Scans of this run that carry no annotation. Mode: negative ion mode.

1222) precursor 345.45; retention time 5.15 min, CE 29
(313.20,1000),
(331.28,357),
(314.37,264),
(332.38,90),
(327.17,32)

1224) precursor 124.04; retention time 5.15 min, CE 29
(61.78,1000),
(123.86,767),
(79.78,554),
(90.84,193),
(79.16,167),
(104.79,161),
(103.76,70),
(59.73,58),
(91.78,54),
(108.86,28),
(92.97,25)

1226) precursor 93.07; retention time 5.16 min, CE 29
(92.71,1000)

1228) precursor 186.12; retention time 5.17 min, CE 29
(166.82,1000),
(146.99,553),
(167.96,545),
(147.95,506),
(165.85,500),
(123.83,448),
(124.96,317),
(91.84,292),
(92.91,279),
(121.82,272),
(90.85,191),
(122.85,177),
(140.97,167),
(146.11,159),
(115.84,151),
(155.03,148),
(116.98,145),
(148.96,123)

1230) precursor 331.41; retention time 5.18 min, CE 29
(313.37,1000),
(331.31,305),
(314.34,197)

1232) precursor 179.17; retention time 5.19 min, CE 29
(160.90,1000),
(142.87,433),
(88.64,337),
(118.70,232),
(158.92,100),
(112.84,85),
(179.06,78),
(100.87,61),
(116.86,60),
(130.97,60),
(148.99,57),
(134.90,56),
(106.64,51),
(86.68,50),
(134.06,34),
(124.65,33),
(161.93,27),
(140.88,25)

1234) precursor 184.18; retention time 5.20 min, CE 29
(165.85,1000),
(165.04,577),
(146.98,379),
(146.01,336),
(88.76,335),
(90.73,221),
(138.88,200),
(139.99,179),
(141.00,178),
(91.79,169),
(132.90,166),
(120.73,157),
(123.70,154),
(89.81,148),
(115.85,139),
(144.91,119),
(122.80,112),
(114.97,111)

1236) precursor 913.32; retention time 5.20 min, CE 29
(379.10,1000),
(657.12,962),
(635.35,833),
(397.13,615),
(653.24,299),
(675.24,282),
(277.28,266),
(634.64,66),
(415.07,61),
(305.19,55),
(287.13,53),
(361.12,44),
(255.22,36),
(300.94,30),
(565.33,23),
(319.02,22),
(864.11,21)

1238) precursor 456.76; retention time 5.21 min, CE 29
(412.71,1000),
(439.45,633),
(395.44,603),
(393.46,554),
(437.26,358),
(417.14,282),
(411.33,235),
(239.19,190),
(202.01,180),
(323.20,172),
(209.12,169),
(420.33,167),
(295.45,167),
(315.45,157),
(383.32,136),
(285.18,132),
(301.27,132),
(313.32,130)

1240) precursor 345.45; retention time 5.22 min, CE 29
(313.30,1000),
(331.32,347),
(314.30,219),
(332.31,95),
(327.18,28)

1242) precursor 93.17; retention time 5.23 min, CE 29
(92.79,1000),
(61.92,1)

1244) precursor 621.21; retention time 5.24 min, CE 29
(537.01,1000),
(579.17,118),
(551.07,107),
(561.07,56),
(519.10,33),
(477.25,30),
(453.11,24),
(532.97,23)

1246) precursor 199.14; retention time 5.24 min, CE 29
(199.02,1000),
(180.94,34),
(182.89,8)

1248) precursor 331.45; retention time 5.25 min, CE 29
(313.31,1000),
(331.26,302),
(314.25,220)

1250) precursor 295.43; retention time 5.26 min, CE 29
(251.09,1000),
(154.93,519),
(277.20,440),
(252.23,182),
(151.02,175),
(138.99,125),
(185.05,119),
(125.01,108),
(141.00,90),
(278.21,81),
(235.04,70),
(156.09,60),
(259.17,55),
(136.97,46),
(295.28,41),
(237.09,37),
(166.99,36),
(197.04,35)

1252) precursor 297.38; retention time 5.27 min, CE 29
(279.14,1000),
(297.12,519),
(171.02,381),
(156.88,373),
(280.15,202),
(155.04,180),
(182.93,174),
(197.99,71),
(196.95,67),
(252.31,63),
(253.23,51),
(184.08,49),
(172.15,33),
(251.18,29),
(233.14,28),
(295.22,25),
(158.04,24)

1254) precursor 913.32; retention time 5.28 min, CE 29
(379.17,1000),
(635.26,940),
(657.33,836),
(397.28,574),
(675.15,341),
(653.49,300),
(277.28,254),
(656.70,97),
(415.21,65),
(305.07,54),
(255.32,52),
(287.12,46),
(361.17,40),
(565.43,38),
(652.87,34),
(543.43,26),
(836.59,22),
(525.37,20)

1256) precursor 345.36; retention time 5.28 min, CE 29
(313.36,1000),
(331.27,347),
(314.35,200),
(332.33,87),
(327.30,22)

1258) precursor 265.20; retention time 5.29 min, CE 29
(96.78,1000),
(265.08,34),
(221.18,24)

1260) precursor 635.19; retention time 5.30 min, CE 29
(551.12,1000),
(593.06,89),
(467.30,42),
(574.88,42),
(533.04,40),
(491.05,33),
(449.15,22)

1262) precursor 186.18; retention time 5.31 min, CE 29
(166.96,1000),
(147.97,453),
(123.92,424),
(167.98,407),
(146.97,397),
(166.09,372),
(124.85,248),
(91.85,217),
(122.78,184),
(92.78,180),
(115.91,159),
(90.66,121),
(121.85,120),
(116.93,119),
(149.01,119),
(140.99,103),
(89.80,93),
(145.88,90)

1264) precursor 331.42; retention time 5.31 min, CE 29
(313.18,1000),
(331.30,307),
(314.24,229)

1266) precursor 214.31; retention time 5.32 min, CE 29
(214.17,1000),
(195.05,38)

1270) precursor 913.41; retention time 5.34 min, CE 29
(379.26,1000),
(657.27,955),
(635.22,918),
(397.26,561),
(653.25,312),
(675.37,284),
(277.28,243),
(415.19,76),
(305.17,45),
(255.24,44),
(301.15,43),
(287.08,42),
(361.17,38),
(565.28,27),
(543.50,20)

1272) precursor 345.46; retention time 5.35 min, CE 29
(313.35,1000),
(331.28,327),
(314.33,209),
(332.36,85),
(327.24,24)

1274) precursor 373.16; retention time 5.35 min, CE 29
(311.18,1000),
(341.37,190),
(359.39,55),
(342.37,40),
(355.37,30),
(329.29,24),
(354.23,21)

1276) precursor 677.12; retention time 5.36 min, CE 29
(593.04,1000),
(509.13,83),
(635.26,64),
(532.87,54),
(617.09,51),
(634.59,44),
(397.24,31),
(398.27,26),
(550.93,25)

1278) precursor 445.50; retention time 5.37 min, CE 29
(313.32,1000),
(415.37,405),
(331.26,250),
(314.25,209),
(416.28,164),
(427.46,136),
(190.83,126),
(428.48,59),
(295.35,52),
(332.33,43)

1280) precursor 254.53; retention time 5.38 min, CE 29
(254.48,1000),
(234.29,228),
(233.48,54),
(235.44,24),
(237.24,6)

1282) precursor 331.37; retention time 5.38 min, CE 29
(313.31,1000),
(331.28,321),
(314.22,238)

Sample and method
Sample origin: Nicotiana tabacum
Method: LC-MS negative ion mode, Thermo LTQ
Strain: White Burley
Material: leaf
Project: M-CMV infected Nicotiana tabacum
Repository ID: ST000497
